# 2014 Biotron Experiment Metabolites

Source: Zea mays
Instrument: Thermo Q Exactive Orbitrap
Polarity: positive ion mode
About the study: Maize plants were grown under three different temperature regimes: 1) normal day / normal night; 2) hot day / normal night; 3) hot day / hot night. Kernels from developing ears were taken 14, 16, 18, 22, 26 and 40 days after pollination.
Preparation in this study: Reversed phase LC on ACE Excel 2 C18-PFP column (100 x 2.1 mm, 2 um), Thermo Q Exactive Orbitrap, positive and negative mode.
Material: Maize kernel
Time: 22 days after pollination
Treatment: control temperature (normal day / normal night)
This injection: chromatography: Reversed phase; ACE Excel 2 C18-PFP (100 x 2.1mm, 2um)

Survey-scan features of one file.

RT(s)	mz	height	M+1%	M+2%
1021	73.0531	2.2e6	4	6
1021	98.0719	2.1e6	-	-
1021	124.0873	2.1e7	-	-
1022	99.0560	1.5e7	-	-
1022	81.0456	1.3e7	-	-
1022	122.0718	2.7e6	-	-
1022	192.1008	1.9e6	9	-
1022	197.1035	1.7e6	-	-
1022	95.0611	2.0e6	-	-
1023	124.0873	2.9e7	6	-
1023	125.0712	9.5e6	6	-
1024	81.0456	2.7e7	4	-
1024	99.0560	2.0e7	5	-
1024	163.0979	3.2e6	8	-
1024	121.0639	2.2e6	-	-
1024	107.0610	1.2e7	-	-
1026	81.0455	2.5e7	-	-
1026	126.0665	3.3e6	-	-
1026	138.0663	1.7e6	-	-
1026	229.1325	1.6e6	13	-
1026	174.0903	2.1e7	-	-
1027	94.0532	1.0e7	-	-
1028	81.0455	2.6e7	-	-
1028	84.0564	3.9e6	3	-
1028	108.0687	5.7e7	7	1
1028	167.0931	2.0e7	7	-
1028	112.0636	1.5e7	5	-
1028	202.1090	7.6e6	9	-
1028	98.0481	3.8e6	-	-
1028	175.0936	2.1e6	7	-
1028	188.1058	2.0e6	10	-
1028	176.1059	6.2e7	9	-
1028	179.0929	2.8e7	8	-
1028	133.0638	1.6e7	6	-
1028	153.0899	8.8e6	8	-
1028	147.0794	5.6e6	7	-
1028	111.0796	1.7e6	5	-
1029	124.0829	2.3e6	-	-
1029	134.0716	5.5e6	-	-
1029	107.0610	3.0e7	6	1
1029	94.0532	2.7e7	-	-
1031	81.0455	1.5e7	-	-
1032	94.0532	3.3e7	-	-
1039	85.0404	9.1e6	-	-
1040	85.0404	1.1e7	-	-
1042	94.0532	3.3e7	-	-
1042	85.0404	1.2e7	-	-
1046	85.0404	1.6e7	-	-
1049	95.0609	1.5e6	-	-
